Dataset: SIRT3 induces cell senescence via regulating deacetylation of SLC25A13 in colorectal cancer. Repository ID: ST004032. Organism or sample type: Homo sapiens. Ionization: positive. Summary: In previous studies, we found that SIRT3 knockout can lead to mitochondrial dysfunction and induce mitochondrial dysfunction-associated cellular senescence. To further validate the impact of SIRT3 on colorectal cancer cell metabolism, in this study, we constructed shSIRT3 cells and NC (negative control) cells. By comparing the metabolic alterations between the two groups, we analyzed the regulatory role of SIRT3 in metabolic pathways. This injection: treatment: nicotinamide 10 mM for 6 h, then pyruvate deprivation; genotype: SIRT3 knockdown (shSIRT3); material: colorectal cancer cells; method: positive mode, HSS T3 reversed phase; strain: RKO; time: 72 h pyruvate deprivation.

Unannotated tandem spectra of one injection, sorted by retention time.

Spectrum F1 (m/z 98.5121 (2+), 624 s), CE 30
# m/z, intensidade
81.070, 999
79.055, 265
55.055, 122
70.066, 87
57.034, 46
100.076, 42
71.050, 39
53.039, 35
87.004, 35

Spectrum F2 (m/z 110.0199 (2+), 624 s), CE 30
# m/z, intensidade
87.004, 999
97.010, 685
88.004, 648
113.964, 211
96.009, 205
115.964, 163
98.512, 160
99.512, 132
131.974, 128
133.974, 94
77.999, 83
106.015, 67
116.972, 58
86.506, 52
87.506, 51
108.518, 33
78.999, 30

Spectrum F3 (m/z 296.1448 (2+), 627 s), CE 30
# m/z, intensidade
256.002, 999
330.039, 709
57.070, 546
71.086, 490
312.028, 455
95.086, 421
85.101, 308
240.098, 298
275.632, 298
109.101, 248
104.107, 243
81.070, 235
83.086, 197
86.097, 185
252.955, 166
136.061, 165
67.055, 162
165.523, 156
184.073, 152
296.147, 146
274.012, 132
69.071, 130
314.028, 129
156.517, 124
284.637, 123
146.026, 117
97.101, 114
133.064, 112
239.236, 104
123.116, 103
332.039, 88
353.054, 86
279.230, 85
329.177, 82
276.133, 80
331.041, 77

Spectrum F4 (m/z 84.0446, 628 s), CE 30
# m/z, intensidade
84.045, 999
56.050, 245
53.003, 53
67.055, 14

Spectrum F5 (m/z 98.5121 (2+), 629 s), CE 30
# m/z, intensidade
81.070, 999
79.055, 215
55.055, 123
70.066, 92
100.076, 53
96.843, 46
71.050, 44
116.995, 38
57.034, 37
87.004, 36
53.039, 34

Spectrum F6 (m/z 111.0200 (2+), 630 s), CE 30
# m/z, intensidade
88.004, 999
97.010, 960
98.007, 233
89.002, 227
115.964, 214
99.512, 204
133.974, 134
106.015, 75
116.972, 75
117.959, 69
108.517, 65
78.999, 54
100.510, 52
97.512, 46
87.506, 38
138.980, 34
88.507, 34
135.970, 33
69.070, 32

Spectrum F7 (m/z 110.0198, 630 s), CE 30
# m/z, intensidade
87.004, 999
88.004, 551
97.010, 486
96.009, 163
77.999, 75
106.015, 50

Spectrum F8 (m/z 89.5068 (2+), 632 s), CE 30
# m/z, intensidade
72.081, 999
87.004, 641
113.964, 542
61.029, 489
72.045, 377
131.974, 326
91.054, 109
98.512, 106
115.964, 99
74.998, 87
108.958, 85
96.009, 84
72.937, 81
97.009, 79
86.506, 75
70.065, 70
88.004, 63
75.496, 59
154.990, 54
77.999, 48

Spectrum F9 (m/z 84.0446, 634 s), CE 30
# m/z, intensidade
84.045, 999
56.050, 282
53.003, 64
67.055, 17
57.070, 10

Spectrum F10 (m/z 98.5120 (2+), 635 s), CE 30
# m/z, intensidade
81.070, 999
79.055, 295
55.055, 158
70.066, 142
96.841, 86
100.076, 63
53.039, 54
57.034, 51
71.050, 45
116.995, 39
87.004, 33

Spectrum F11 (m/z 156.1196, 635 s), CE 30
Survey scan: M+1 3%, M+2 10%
# m/z, intensidade
105.073, 999
115.964, 646
133.104, 323
133.974, 296
74.938, 141
128.089, 97
77.042, 86
92.948, 62
113.964, 53
156.120, 45
87.063, 43
93.037, 41
114.966, 40
72.938, 40
132.976, 37
128.070, 35
123.083, 34
110.060, 34

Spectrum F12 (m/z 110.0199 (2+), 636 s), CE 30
# m/z, intensidade
87.004, 999
88.004, 746
97.010, 654
113.964, 218
115.964, 181
96.009, 175
99.512, 141
98.512, 127
131.974, 118
133.974, 98
86.506, 78
106.015, 75
77.999, 67
116.972, 64
108.517, 56
87.506, 47

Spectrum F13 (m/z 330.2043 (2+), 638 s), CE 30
# m/z, intensidade
130.050, 999
76.022, 716
162.021, 640
95.086, 556
335.293, 499
179.048, 473
57.071, 419
84.045, 418
81.070, 406
109.101, 375
313.272, 341
83.086, 324
71.086, 323
256.678, 256
143.088, 250
69.070, 239
85.102, 238
116.016, 216
144.011, 215
184.073, 208
97.101, 203
123.117, 192
67.055, 190
352.319, 183
239.236, 150
87.027, 138
127.609, 128
336.295, 128
292.689, 126
76.040, 116
233.058, 116
308.090, 116
226.180, 113
176.663, 104
137.132, 96
317.283, 88

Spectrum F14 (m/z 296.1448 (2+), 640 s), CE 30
# m/z, intensidade
256.002, 999
330.038, 685
57.070, 592
71.086, 525
312.028, 479
95.086, 369
275.632, 343
85.101, 321
240.098, 306
104.107, 266
83.086, 253
81.070, 223
133.064, 221
109.101, 182
156.518, 181
314.028, 172
86.097, 164
184.073, 156
165.523, 149
279.230, 148
274.011, 147
252.955, 128
67.055, 123
69.070, 121
284.637, 117
136.061, 115
123.117, 113
296.149, 109
239.236, 107
97.101, 102
331.041, 99
293.644, 83
332.039, 82
193.536, 80
285.139, 75
202.541, 70

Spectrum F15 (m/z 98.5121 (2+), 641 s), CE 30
# m/z, intensidade
81.070, 999
79.055, 248
55.055, 130
70.066, 96
57.034, 48
100.076, 48
116.994, 41
53.039, 37
87.004, 35
71.050, 32

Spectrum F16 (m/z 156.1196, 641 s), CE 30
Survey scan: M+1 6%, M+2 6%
# m/z, intensidade
105.073, 999
115.964, 558
133.104, 310
133.974, 274
74.938, 130
77.042, 94
128.089, 89
92.948, 55
113.963, 47
93.037, 46
156.120, 44
87.063, 40
72.938, 36
110.071, 34
128.070, 34
114.966, 31

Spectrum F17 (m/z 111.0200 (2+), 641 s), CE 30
# m/z, intensidade
88.004, 999
97.010, 920
89.002, 254
98.007, 229
99.512, 226
115.964, 210
133.974, 130
106.015, 89
116.972, 74
117.959, 61
100.510, 59
108.518, 51
97.512, 49
78.999, 39
135.970, 38
87.506, 37
87.004, 35
69.070, 30

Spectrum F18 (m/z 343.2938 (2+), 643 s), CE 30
# m/z, intensidade
240.231, 999
184.073, 280
264.267, 143
241.234, 132

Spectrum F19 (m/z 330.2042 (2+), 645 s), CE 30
# m/z, intensidade
130.049, 999
76.022, 738
179.048, 606
162.021, 574
95.086, 550
81.070, 514
57.070, 505
71.086, 448
335.292, 443
256.678, 435
84.045, 409
109.101, 344
313.272, 332
184.072, 314
123.117, 300
141.127, 293
69.070, 286
67.055, 234
176.663, 222
233.058, 219
83.086, 188
308.090, 171
96.840, 168
97.101, 160
85.101, 160
239.237, 159
257.180, 149
116.016, 141
114.574, 140
76.040, 138
98.984, 134
352.318, 133
144.010, 123
245.058, 120
226.252, 110
142.032, 109

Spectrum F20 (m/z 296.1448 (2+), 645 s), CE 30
# m/z, intensidade
133.064, 999
256.002, 328
330.039, 244
57.070, 222
71.086, 185
95.086, 153
312.028, 152
275.632, 132
85.101, 108
81.070, 107
240.099, 99
279.230, 96
109.101, 74
104.107, 74
83.086, 72
314.028, 58
86.097, 56
252.955, 53
67.838, 53
165.523, 51
67.055, 49
69.070, 48
184.073, 47
296.146, 46
151.075, 45
136.061, 44
274.011, 43
111.044, 42
239.236, 41
193.536, 39
156.517, 38
69.034, 38
332.039, 38
284.638, 36
97.101, 35
81.034, 35

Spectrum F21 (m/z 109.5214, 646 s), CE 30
# m/z, intensidade
87.004, 999
96.009, 155
88.004, 115
97.010, 112
77.999, 74
86.007, 44

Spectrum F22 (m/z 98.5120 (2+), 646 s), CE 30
# m/z, intensidade
81.070, 999
79.055, 268
55.055, 121
70.066, 103
53.039, 48
57.034, 47
87.004, 45
100.076, 41
116.995, 35
71.050, 35

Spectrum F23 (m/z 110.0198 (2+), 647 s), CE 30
# m/z, intensidade
87.004, 999
88.004, 493
97.010, 402
113.964, 229
96.009, 144
131.974, 137
115.964, 135
98.512, 121
99.512, 101
77.999, 96
133.974, 55
86.506, 45
116.972, 45
87.506, 43
106.015, 40

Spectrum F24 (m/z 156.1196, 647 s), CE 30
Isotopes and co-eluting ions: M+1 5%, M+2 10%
# m/z, intensidade
105.073, 999
115.964, 532
133.104, 343
133.974, 240
74.938, 121
128.089, 96
77.042, 90
92.948, 57
156.120, 47
93.037, 44
87.063, 37
113.964, 34

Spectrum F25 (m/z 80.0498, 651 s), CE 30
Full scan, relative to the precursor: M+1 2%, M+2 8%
# m/z, intensidade
80.050, 999
53.003, 502
53.039, 162
54.034, 119
53.998, 102
54.006, 22

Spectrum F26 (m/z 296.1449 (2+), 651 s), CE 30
# m/z, intensidade
133.064, 999
256.001, 251
330.039, 197
57.071, 191
71.086, 154
312.028, 136
95.086, 118
85.101, 99
275.632, 97
240.099, 96
83.086, 88
81.070, 86
109.101, 72
279.231, 61
104.107, 58
165.523, 56
67.055, 52
314.029, 50
252.955, 50
136.061, 48
123.117, 44
184.073, 44
69.070, 43
193.535, 43
284.637, 41
86.097, 39
274.012, 39
156.518, 34
332.040, 34
296.146, 33
121.101, 31
58.066, 31
97.101, 31

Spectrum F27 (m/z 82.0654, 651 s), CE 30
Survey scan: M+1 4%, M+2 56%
# m/z, intensidade
55.055, 999
53.003, 943
82.065, 213

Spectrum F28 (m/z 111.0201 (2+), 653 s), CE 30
# m/z, intensidade
88.004, 999
97.010, 949
115.964, 273
98.007, 255
89.002, 250
99.512, 236
133.974, 140
106.015, 90
116.972, 84
108.517, 78
100.510, 68
117.959, 56
78.999, 56
97.512, 46
135.970, 42
138.980, 31

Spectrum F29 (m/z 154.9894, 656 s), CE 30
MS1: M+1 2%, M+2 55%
# m/z, intensidade
113.964, 999
105.073, 603
131.974, 524
72.938, 428
133.104, 191
90.948, 142
154.990, 88
77.042, 55
128.089, 49

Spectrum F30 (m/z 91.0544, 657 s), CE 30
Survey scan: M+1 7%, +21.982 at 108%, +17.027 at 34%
# m/z, intensidade
91.054, 999
65.039, 142
68.137, 89
89.002, 10

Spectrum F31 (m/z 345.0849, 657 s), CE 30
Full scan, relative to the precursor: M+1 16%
# m/z, intensidade
345.085, 999
301.096, 8

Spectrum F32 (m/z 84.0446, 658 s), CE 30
# m/z, intensidade
84.045, 999
56.050, 255
53.003, 51
57.034, 11

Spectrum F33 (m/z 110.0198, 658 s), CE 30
# m/z, intensidade
87.004, 999
88.004, 487
97.010, 473
96.009, 163
77.999, 61
106.015, 37

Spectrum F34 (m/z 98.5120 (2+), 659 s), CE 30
# m/z, intensidade
81.070, 999
79.055, 223
55.055, 118
70.066, 107
53.039, 55
100.076, 54
68.107, 51
57.034, 43
71.050, 36

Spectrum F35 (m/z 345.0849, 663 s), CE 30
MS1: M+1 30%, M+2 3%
# m/z, intensidade
345.085, 999
184.072, 9
301.096, 7
81.070, 6
123.116, 6

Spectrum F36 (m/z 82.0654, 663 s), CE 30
# m/z, intensidade
53.003, 999
55.055, 886
82.065, 220
71.016, 116

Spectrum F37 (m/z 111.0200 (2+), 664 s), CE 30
# m/z, intensidade
88.004, 999
97.010, 950
89.002, 275
115.964, 270
98.007, 270
99.512, 231
133.974, 160
106.015, 110
117.959, 80
116.972, 67
108.518, 65
100.510, 52
97.512, 37
78.999, 37
135.969, 36
109.515, 32
138.980, 30

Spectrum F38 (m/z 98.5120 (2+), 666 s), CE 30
# m/z, intensidade
81.070, 999
79.055, 272
55.055, 141
70.066, 122
100.076, 65
71.050, 51
57.034, 48
68.428, 46
53.039, 44
87.004, 32
116.995, 31

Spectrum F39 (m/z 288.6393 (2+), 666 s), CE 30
# m/z, intensidade
288.639, 999
240.098, 927
123.117, 620
256.002, 483
355.190, 300
312.028, 295
184.073, 272
83.049, 266
86.097, 235
104.107, 227
337.180, 197
69.070, 197
81.070, 184
83.086, 171
95.086, 165
67.055, 145
330.039, 145
165.523, 124
55.055, 120
156.518, 112
97.101, 104
252.955, 103
109.101, 100
181.025, 89
125.000, 88
279.635, 87
135.116, 84
335.164, 83
378.207, 78
57.070, 76
241.102, 69
93.070, 68
121.101, 66
314.028, 65
124.120, 64
356.194, 62

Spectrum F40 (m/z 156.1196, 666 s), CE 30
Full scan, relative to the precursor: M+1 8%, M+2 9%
# m/z, intensidade
105.073, 999
115.964, 494
133.104, 360
133.974, 224
74.938, 113
128.089, 98
77.042, 92
87.063, 46
156.120, 45
92.948, 44
93.037, 41
